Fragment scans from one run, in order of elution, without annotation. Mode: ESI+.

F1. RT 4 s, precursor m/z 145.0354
above 50% of base peak	122.0194
below 15%	84.9599 97.0077 121.9663

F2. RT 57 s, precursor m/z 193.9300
above 50% of base peak	135.0441
15-50%	58.0656
below 15%	84.9598 170.9139 188.9248 193.9299

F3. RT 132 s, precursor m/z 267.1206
above 50% of base peak	267.1202
15-50%	140.9950 168.9903
below 15%	77.8943 164.2079 253.2168

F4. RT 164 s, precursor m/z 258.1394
above 50% of base peak	140.0687 258.1389
below 15%	86.9378

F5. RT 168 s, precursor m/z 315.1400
above 50% of base peak	315.1398
below 15%	138.0909 170.0817 182.0128 193.1427 297.1302 299.9955

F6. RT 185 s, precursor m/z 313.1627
above 50% of base peak	313.1611
below 15%	56.0858 136.0858 154.8980 198.0378 289.3333 295.1169

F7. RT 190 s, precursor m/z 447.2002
above 50% of base peak	447.1989
below 15%	86.0968 96.0453 110.0717 117.1302 193.0836 283.8451 305.9981 360.2328 396.6668

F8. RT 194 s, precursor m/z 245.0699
above 50% of base peak	227.0595 245.0709
below 15%	73.0982 84.0909 84.9597 171.0320 185.0962 231.0411

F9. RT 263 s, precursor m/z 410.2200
above 50% of base peak	369.1950
15-50%	229.0748 269.1055 333.1741 351.1842 387.2055
below 15%	247.0854 251.0954 370.1986 388.2097

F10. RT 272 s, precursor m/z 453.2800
above 50% of base peak	453.2842
below 15%	103.9464 349.4244 373.4393

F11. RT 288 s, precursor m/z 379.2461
above 50% of base peak	379.2464
below 15%	71.0860 97.1275 212.9724 239.8330

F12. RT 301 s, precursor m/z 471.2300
above 50% of base peak	333.1732 351.1842
15-50%	407.2119 471.2370
below 15%	334.1777 352.1900

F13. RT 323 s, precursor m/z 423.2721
above 50% of base peak	60.0013 229.0508 319.7247 396.3856

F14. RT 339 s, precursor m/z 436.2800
above 50% of base peak	436.2759
below 15%	96.9643 112.8731 184.0749 256.9301

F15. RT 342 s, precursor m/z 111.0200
above 50% of base peak	87.0042 88.0044
15-50%	70.9422 89.0021 97.0097
below 15%	77.9990 78.9990 88.9525 98.0073

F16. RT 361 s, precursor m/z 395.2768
above 50% of base peak	395.2765
below 15%	67.0543 67.9001 76.0791 85.0285 112.9565 147.0323 164.8501 194.1376 303.2306

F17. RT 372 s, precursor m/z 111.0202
above 50% of base peak	88.0043
15-50%	87.0042 89.0020 97.0096
below 15%	70.9421 77.9989 98.0073

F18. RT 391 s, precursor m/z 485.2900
above 50% of base peak	313.2734
15-50%	443.2541
below 15%	57.0705 71.0859 98.9843 103.0353 176.9922 362.4063 375.8450 411.2605

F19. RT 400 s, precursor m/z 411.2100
above 50% of base peak	271.0856
15-50%	84.9598 243.0902 265.1108 283.1214
below 15%	251.0956 269.1061 289.0950 297.1002

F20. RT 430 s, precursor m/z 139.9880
above 50% of base peak	116.9720
15-50%	57.9353
below 15%	98.9614 139.9880

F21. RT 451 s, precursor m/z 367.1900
above 50% of base peak	173.0108 174.9900 189.0058 303.1462 321.1573
15-50%	116.9720 158.9955 170.9948 177.0055 285.1368

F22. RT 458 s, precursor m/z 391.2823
above 50% of base peak	391.2836
below 15%	59.9744 106.6046

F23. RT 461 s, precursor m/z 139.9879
above 50% of base peak	116.9719
15-50%	57.9353
below 15%	74.0967 98.9613 139.9879

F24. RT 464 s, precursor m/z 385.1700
above 50% of base peak	189.0056 385.1669
15-50%	140.9846 143.0004 170.9949 174.9900 185.0106 203.0215 209.0112 211.0260

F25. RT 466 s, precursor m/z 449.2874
above 50% of base peak	449.2874
below 15%	57.0705 83.0854 86.0966 95.0860 99.0804 155.0104 184.0739 377.2438

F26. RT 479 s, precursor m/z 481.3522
above 50% of base peak	83.0857 97.1013 125.0962 189.1123 481.3571
15-50%	55.0548 67.0547 69.0702 81.0699 107.0856

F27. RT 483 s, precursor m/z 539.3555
above 50% of base peak	539.3560
below 15%	57.0506 107.9524 125.1413 139.8965 227.0892 530.8389

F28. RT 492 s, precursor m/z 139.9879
above 50% of base peak	116.9720
15-50%	57.9353
below 15%	74.0967 98.9614 139.9880

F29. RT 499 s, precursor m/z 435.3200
above 50% of base peak	169.0261 435.3241
15-50%	112.9999
below 15%	57.0705

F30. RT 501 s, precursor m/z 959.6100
above 50% of base peak	185.0109 189.0056 199.0263 203.0216
15-50%	131.0004 143.0004 170.9950 174.9897 181.0518 339.1834

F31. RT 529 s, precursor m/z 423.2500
above 50% of base peak	173.0108 174.9900 189.0055 341.1989 359.2095
15-50%	116.9722 158.9953 177.0061 187.0270 377.2191

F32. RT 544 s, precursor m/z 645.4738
above 50% of base peak	335.2191 645.4699
below 15%	68.8848 68.8887 70.1032 465.8767

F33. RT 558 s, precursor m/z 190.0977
above 50% of base peak	190.0948
below 15%	107.0606 108.0559 148.0870 149.0229 149.0818 150.0664 168.8554 172.0884

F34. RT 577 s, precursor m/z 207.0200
above 50% of base peak	115.9641
15-50%	133.9748
below 15%	165.9911 184.0015

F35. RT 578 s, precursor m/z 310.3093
above 50% of base peak	310.3088
15-50%	246.9778
below 15%	52.0266 119.9389 142.9550 160.9655 244.9823 245.9835 264.9884

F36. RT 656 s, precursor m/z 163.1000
above 50% of base peak	163.0980
below 15%	122.0714 136.0869

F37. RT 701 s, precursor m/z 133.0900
above 50% of base peak	64.9276 89.0021 89.0598
15-50%	90.0008 98.0074 123.9644
below 15%	117.9594 118.9670 131.0558

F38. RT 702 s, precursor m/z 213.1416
above 50% of base peak	213.1417
15-50%	129.0480 145.0431
below 15%	112.8392 195.1319 202.9645

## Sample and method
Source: Mus musculus
Acquired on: Q Exactive
Preparation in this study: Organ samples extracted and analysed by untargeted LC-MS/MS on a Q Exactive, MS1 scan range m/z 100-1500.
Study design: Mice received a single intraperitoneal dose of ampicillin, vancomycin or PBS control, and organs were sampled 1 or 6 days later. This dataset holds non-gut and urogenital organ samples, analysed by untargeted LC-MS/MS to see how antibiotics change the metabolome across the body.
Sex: female
Material: lung
Data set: ABX 3D Mouse Plates 22-28
Keywords: 3DMouse
Accession: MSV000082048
